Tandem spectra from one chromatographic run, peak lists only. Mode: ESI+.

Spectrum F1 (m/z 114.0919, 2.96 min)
abundant, above 20% of base peak: m/z 114.092
less abundant, 5-20%: m/z 113.051, 113.091, 114.116

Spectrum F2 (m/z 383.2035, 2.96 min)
abundant, above 20% of base peak: m/z 151.041, 152.016, 168.079, 181.044, 207.102, 278.160, 287.150, 290.144, 297.081, 334.179, 366.091, 381.187, 381.228, 383.202

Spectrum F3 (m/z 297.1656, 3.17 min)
abundant, above 20% of base peak: m/z 107.048, 159.122, 243.144, 297.170
less abundant, 5-20%: m/z 100.083, 109.037, 111.082, 123.082, 133.062, 163.067, 175.117, 253.214, 280.160, 295.200

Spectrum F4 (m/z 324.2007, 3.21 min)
abundant, above 20% of base peak: m/z 80.052, 91.054, 109.053, 113.064, 137.043, 145.108, 165.052, 180.075, 189.130, 193.122, 271.088, 307.115, 307.173, 308.179

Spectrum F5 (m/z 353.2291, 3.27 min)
abundant, above 20% of base peak: m/z 210.060, 230.113, 351.172, 351.219, 353.228
less abundant, 5-20%: m/z 120.015, 130.076, 159.108, 182.049, 186.099, 265.039, 316.096, 325.685, 333.130

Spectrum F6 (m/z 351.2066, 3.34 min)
abundant, above 20% of base peak: m/z 99.044, 113.058, 269.120, 341.103, 351.211
less abundant, 5-20%: m/z 165.133, 181.045, 191.098, 276.107, 280.125, 295.147, 333.174, 333.200, 349.162

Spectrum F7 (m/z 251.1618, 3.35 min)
abundant, above 20% of base peak: m/z 251.160
less abundant, 5-20%: m/z 123.045, 137.094, 143.107, 147.028, 153.110, 161.150, 163.059, 169.041, 169.129, 176.115, 184.054, 187.141, 233.151

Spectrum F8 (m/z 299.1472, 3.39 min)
abundant, above 20% of base peak: m/z 107.084, 152.118, 170.996, 181.157, 187.111, 193.086, 198.046, 207.095, 242.114, 247.136, 265.139, 281.146, 283.153, 297.164

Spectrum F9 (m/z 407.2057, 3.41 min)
abundant, above 20% of base peak: m/z 107.082, 139.078, 170.070, 177.088, 193.033, 193.086, 250.108, 273.096, 285.144, 310.120, 347.045, 349.189, 405.180, 407.202

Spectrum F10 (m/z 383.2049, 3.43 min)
abundant, above 20% of base peak: m/z 105.068, 107.084, 123.043, 139.034, 143.097, 163.074, 215.028, 257.155, 267.092, 337.187, 350.172, 365.190, 381.225, 383.199

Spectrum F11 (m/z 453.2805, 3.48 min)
abundant, above 20% of base peak: m/z 451.238, 451.258, 453.284
less abundant, 5-20%: m/z 123.045, 125.090, 171.106, 187.063, 199.068, 267.156, 277.149, 283.158, 336.118, 433.268, 437.266

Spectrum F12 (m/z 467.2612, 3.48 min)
abundant, above 20% of base peak: m/z 239.124, 240.127, 252.106, 265.135, 393.190, 447.233, 465.250, 465.287, 467.261
less abundant, 5-20%: m/z 167.110, 188.012, 193.079, 221.110, 351.166

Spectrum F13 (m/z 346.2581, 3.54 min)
abundant, above 20% of base peak: m/z 160.135, 177.089, 346.259
less abundant, 5-20%: m/z 95.086, 114.107, 183.094, 189.110, 191.143, 205.097, 220.119, 225.081, 238.124, 311.220, 330.849

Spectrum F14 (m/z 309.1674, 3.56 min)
abundant, above 20% of base peak: m/z 309.166
less abundant, 5-20%: m/z 99.047, 109.061, 111.124, 123.043, 170.967, 191.143, 192.091, 193.116, 201.093, 211.043, 225.132, 247.079, 293.091

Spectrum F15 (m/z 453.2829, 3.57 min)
abundant, above 20% of base peak: m/z 451.266, 453.282
less abundant, 5-20%: m/z 81.074, 83.068, 93.031, 118.081, 161.102, 165.090, 302.141, 367.170, 368.663, 390.124, 393.225, 451.177

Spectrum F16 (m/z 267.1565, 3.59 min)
abundant, above 20% of base peak: m/z 267.156
less abundant, 5-20%: m/z 95.057, 121.067, 123.076, 135.082, 137.098, 149.117, 157.103, 181.088, 185.120, 191.140, 209.149, 229.024, 231.085

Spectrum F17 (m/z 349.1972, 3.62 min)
abundant, above 20% of base peak: m/z 133.065, 207.142, 313.165, 315.085, 349.200
less abundant, 5-20%: m/z 85.062, 93.074, 97.101, 125.100, 153.099, 225.120, 275.050, 286.188, 347.182

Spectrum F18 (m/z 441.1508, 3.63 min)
abundant, above 20% of base peak: m/z 441.154
less abundant, 5-20%: m/z 129.056, 163.040, 183.099, 184.076, 197.182, 209.093, 210.131, 211.131, 328.146, 335.101, 397.165, 439.229, 439.275

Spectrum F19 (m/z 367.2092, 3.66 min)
abundant, above 20% of base peak: m/z 95.053, 109.105, 137.092, 149.059, 165.096, 167.060, 183.104, 217.157, 225.109, 257.121, 309.167, 311.233, 365.196, 367.209

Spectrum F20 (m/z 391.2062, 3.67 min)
abundant, above 20% of base peak: m/z 373.196, 391.210
less abundant, 5-20%: m/z 112.075, 113.061, 137.064, 173.099, 245.140, 251.131, 312.175, 331.095, 373.249, 374.229, 381.192, 389.245

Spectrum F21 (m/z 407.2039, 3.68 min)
abundant, above 20% of base peak: m/z 251.125, 405.199, 407.204
less abundant, 5-20%: m/z 121.104, 127.116, 163.120, 196.056, 234.140, 239.093, 265.142, 273.147, 275.129, 293.136, 345.171

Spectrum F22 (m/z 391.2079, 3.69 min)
abundant, above 20% of base peak: m/z 391.213
less abundant, 5-20%: m/z 143.079, 153.127, 167.069, 177.131, 189.089, 227.133, 235.100, 245.138, 249.111, 276.171, 327.110, 373.189, 389.255

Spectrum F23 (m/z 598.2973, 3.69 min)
abundant, above 20% of base peak: m/z 155.108, 161.069, 167.077, 168.074, 184.074, 222.050, 351.202, 370.003, 455.695, 509.242, 595.345, 596.348, 596.389, 598.296

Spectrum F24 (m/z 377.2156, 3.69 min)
abundant, above 20% of base peak: m/z 99.047, 121.093, 157.086, 215.143, 217.109, 217.153, 218.118, 257.069, 299.089, 316.118, 341.197, 359.207, 360.196, 375.181

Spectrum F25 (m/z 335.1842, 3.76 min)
abundant, above 20% of base peak: m/z 335.181
less abundant, 5-20%: m/z 123.037, 135.080, 166.099, 181.051, 241.107, 256.169, 275.110, 289.065, 290.177, 293.172, 300.132, 312.188, 319.213

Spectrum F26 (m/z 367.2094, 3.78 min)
abundant, above 20% of base peak: m/z 83.051, 99.045, 135.082, 145.098, 145.120, 209.101, 230.146, 247.163, 267.159, 276.127, 322.180, 349.193, 365.194, 367.210

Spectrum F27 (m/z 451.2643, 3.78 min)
abundant, above 20% of base peak: m/z 227.128, 237.108, 245.139, 431.225, 449.248, 451.265
less abundant, 5-20%: m/z 151.075, 167.068, 184.070, 187.097, 225.113, 243.121, 335.181, 393.217

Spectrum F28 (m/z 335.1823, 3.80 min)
abundant, above 20% of base peak: m/z 335.181
less abundant, 5-20%: m/z 131.085, 138.024, 164.116, 173.136, 194.986, 203.117, 225.105, 229.164, 282.083, 316.174, 319.145, 332.691, 333.169

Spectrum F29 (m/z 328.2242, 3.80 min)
abundant, above 20% of base peak: m/z 107.082, 123.079, 142.122, 209.116, 209.154, 235.140, 236.176, 240.159, 254.178, 276.088, 282.180, 295.187, 312.235, 328.221

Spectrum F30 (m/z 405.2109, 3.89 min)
abundant, above 20% of base peak: m/z 125.060, 171.099, 189.094, 189.126, 199.096, 217.138, 227.131, 228.132, 245.138, 387.205, 388.203
less abundant, 5-20%: m/z 127.047, 217.107, 309.094

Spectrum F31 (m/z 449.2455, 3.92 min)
abundant, above 20% of base peak: m/z 214.064, 227.132, 335.183, 393.224, 433.260, 447.213, 449.251
less abundant, 5-20%: m/z 153.091, 215.069, 231.121, 246.138, 251.129, 431.231, 447.297

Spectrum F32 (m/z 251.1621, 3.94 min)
abundant, above 20% of base peak: m/z 251.160
less abundant, 5-20%: m/z 105.064, 123.081, 169.124, 187.202, 191.105, 215.144, 221.114, 223.070, 223.096, 227.073, 233.054, 233.155, 235.141

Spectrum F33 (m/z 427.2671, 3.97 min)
abundant, above 20% of base peak: m/z 144.110, 145.094, 161.097, 179.109, 181.132, 201.088, 230.030, 237.138, 293.175, 356.136, 409.214, 411.247, 425.224, 427.269

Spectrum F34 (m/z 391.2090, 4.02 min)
abundant, above 20% of base peak: m/z 391.206
less abundant, 5-20%: m/z 161.096, 213.117, 241.130, 258.124, 267.157, 293.225, 308.124, 358.291, 371.207, 373.196, 373.222, 377.213, 389.240

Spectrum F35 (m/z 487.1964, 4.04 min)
abundant, above 20% of base peak: m/z 261.112, 325.143, 326.147
less abundant, 5-20%: m/z 107.047, 163.113, 167.072, 185.093, 191.071, 203.069, 208.123, 220.089, 241.101, 469.243, 485.237

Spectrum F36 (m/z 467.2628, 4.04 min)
abundant, above 20% of base peak: m/z 251.128, 275.142, 465.198, 465.244, 465.277, 467.261
less abundant, 5-20%: m/z 167.076, 293.035, 309.174, 359.185, 365.198, 407.234, 431.253, 432.270

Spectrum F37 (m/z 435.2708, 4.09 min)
abundant, above 20% of base peak: m/z 227.127, 401.211, 435.270
less abundant, 5-20%: m/z 123.087, 210.113, 213.111, 213.116, 231.124, 261.110, 301.107, 335.182, 433.224, 433.256, 433.318

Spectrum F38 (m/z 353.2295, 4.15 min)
abundant, above 20% of base peak: m/z 351.212, 353.229
less abundant, 5-20%: m/z 99.041, 121.102, 151.081, 179.047, 183.103, 223.071, 242.098, 281.133, 291.107, 303.194, 321.208, 336.221

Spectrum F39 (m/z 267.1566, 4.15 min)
abundant, above 20% of base peak: m/z 205.028, 233.098, 249.142, 250.054, 267.155
less abundant, 5-20%: m/z 109.107, 149.107, 157.095, 165.127, 203.137, 211.052, 227.093, 232.147, 258.111

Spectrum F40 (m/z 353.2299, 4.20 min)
abundant, above 20% of base peak: m/z 98.055, 142.978, 144.112, 184.089, 189.043, 203.075, 221.116, 269.091, 309.132, 351.214, 353.230
less abundant, 5-20%: m/z 163.072, 191.151, 217.119

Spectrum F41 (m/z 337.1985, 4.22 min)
abundant, above 20% of base peak: m/z 337.197
less abundant, 5-20%: m/z 112.087, 167.048, 209.118, 217.080, 224.123, 232.105, 288.298, 295.192, 320.146, 327.135, 330.657, 333.135, 335.202

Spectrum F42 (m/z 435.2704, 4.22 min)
abundant, above 20% of base peak: m/z 433.222, 433.258, 435.273
less abundant, 5-20%: m/z 101.061, 154.090, 181.035, 234.118, 276.147, 277.151, 313.159, 317.149, 333.200, 417.218, 417.272

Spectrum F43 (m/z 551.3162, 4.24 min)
abundant, above 20% of base peak: m/z 269.185, 548.297, 549.306, 551.316
less abundant, 5-20%: m/z 161.094, 181.121, 249.111, 263.156, 274.178, 307.132, 409.215, 420.120, 493.281, 533.315

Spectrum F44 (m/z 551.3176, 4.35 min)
abundant, above 20% of base peak: m/z 405.225, 470.979, 493.274, 548.367, 549.224, 549.303, 551.312
less abundant, 5-20%: m/z 153.097, 189.132, 195.108, 256.121, 387.154, 515.309, 517.312

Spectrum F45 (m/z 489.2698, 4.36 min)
abundant, above 20% of base peak: m/z 155.088, 161.102, 167.066, 182.122, 227.129, 228.130, 245.140, 253.154, 283.151, 301.158, 335.225, 453.260, 471.261, 473.266

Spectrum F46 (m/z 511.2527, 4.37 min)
abundant, above 20% of base peak: m/z 99.041, 157.101, 183.096, 267.120, 305.153, 311.148, 490.459, 509.270, 509.316, 511.253
less abundant, 5-20%: m/z 181.081, 225.147, 323.145, 491.279

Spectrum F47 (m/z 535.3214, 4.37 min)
abundant, above 20% of base peak: m/z 533.302, 535.321
less abundant, 5-20%: m/z 151.072, 157.091, 163.115, 181.049, 191.113, 242.117, 279.157, 369.192, 381.227, 393.210, 451.281, 515.263

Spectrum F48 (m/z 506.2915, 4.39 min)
abundant, above 20% of base peak: m/z 225.120, 231.105, 253.148, 254.188, 259.162, 279.159, 291.157, 333.172, 334.204, 394.202, 449.277, 469.336, 485.219, 492.290

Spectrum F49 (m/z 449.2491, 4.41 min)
abundant, above 20% of base peak: m/z 133.064, 143.049, 193.030, 211.136, 249.111, 290.211, 327.167, 447.229, 447.270, 449.251
less abundant, 5-20%: m/z 107.085, 119.083, 181.080, 272.104

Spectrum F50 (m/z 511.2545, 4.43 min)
abundant, above 20% of base peak: m/z 109.070, 145.086, 217.168, 473.305, 511.250
less abundant, 5-20%: m/z 147.043, 166.084, 173.096, 244.089, 343.157, 372.720, 453.224, 489.149, 509.270

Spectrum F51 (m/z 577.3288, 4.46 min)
abundant, above 20% of base peak: m/z 137.055, 167.074, 181.051, 224.102, 227.130, 321.173, 329.163, 337.196, 355.195, 371.211, 400.163, 539.284, 556.371, 575.323

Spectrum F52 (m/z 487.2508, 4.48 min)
abundant, above 20% of base peak: m/z 113.095, 162.059, 184.149, 227.128, 244.120, 245.141, 266.111, 293.167, 299.149, 300.150, 301.153, 381.114, 453.325, 469.249

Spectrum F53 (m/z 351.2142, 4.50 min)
abundant, above 20% of base peak: m/z 115.063, 123.036, 127.076, 133.079, 173.094, 217.165, 230.117, 234.143, 241.158, 277.135, 286.246, 349.164, 349.200, 351.212

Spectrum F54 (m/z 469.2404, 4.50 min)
abundant, above 20% of base peak: m/z 99.052, 99.083, 127.075, 151.111, 179.002, 227.127, 281.142, 320.692, 323.154, 325.026, 351.188, 433.295, 467.238, 469.244

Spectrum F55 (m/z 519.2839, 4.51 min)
abundant, above 20% of base peak: m/z 107.085, 179.114, 217.140, 223.090, 242.143, 252.153, 280.187, 331.178, 332.181, 364.225, 368.206, 501.283, 517.264, 517.317

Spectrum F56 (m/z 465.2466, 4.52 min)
abundant, above 20% of base peak: m/z 133.068, 227.067, 249.110, 463.269, 465.247
less abundant, 5-20%: m/z 189.114, 209.119, 223.144, 250.110, 263.143, 265.106, 291.057, 355.241, 433.274

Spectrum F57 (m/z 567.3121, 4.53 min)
abundant, above 20% of base peak: m/z 163.086, 193.087, 225.088, 252.131, 293.135, 331.202, 363.209, 423.234, 452.120, 547.367, 564.365, 565.341, 565.373, 567.315

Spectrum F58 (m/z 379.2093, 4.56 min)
abundant, above 20% of base peak: m/z 123.089, 135.082, 168.929, 221.083, 359.283, 379.206
less abundant, 5-20%: m/z 99.081, 101.061, 117.060, 121.099, 155.111, 335.220, 369.704, 377.191

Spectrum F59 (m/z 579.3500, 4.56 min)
abundant, above 20% of base peak: m/z 142.094, 189.132, 193.130, 253.138, 257.187, 289.238, 431.235, 451.187, 503.253, 507.347, 544.317, 561.353, 577.334, 579.346

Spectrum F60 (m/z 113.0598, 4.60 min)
abundant, above 20% of base peak: m/z 113.060
less abundant, 5-20%: m/z 78.204

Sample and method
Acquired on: maXis
Run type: blank
Method: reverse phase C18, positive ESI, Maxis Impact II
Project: Lululemon clothes study
Keywords: clothes, beauty
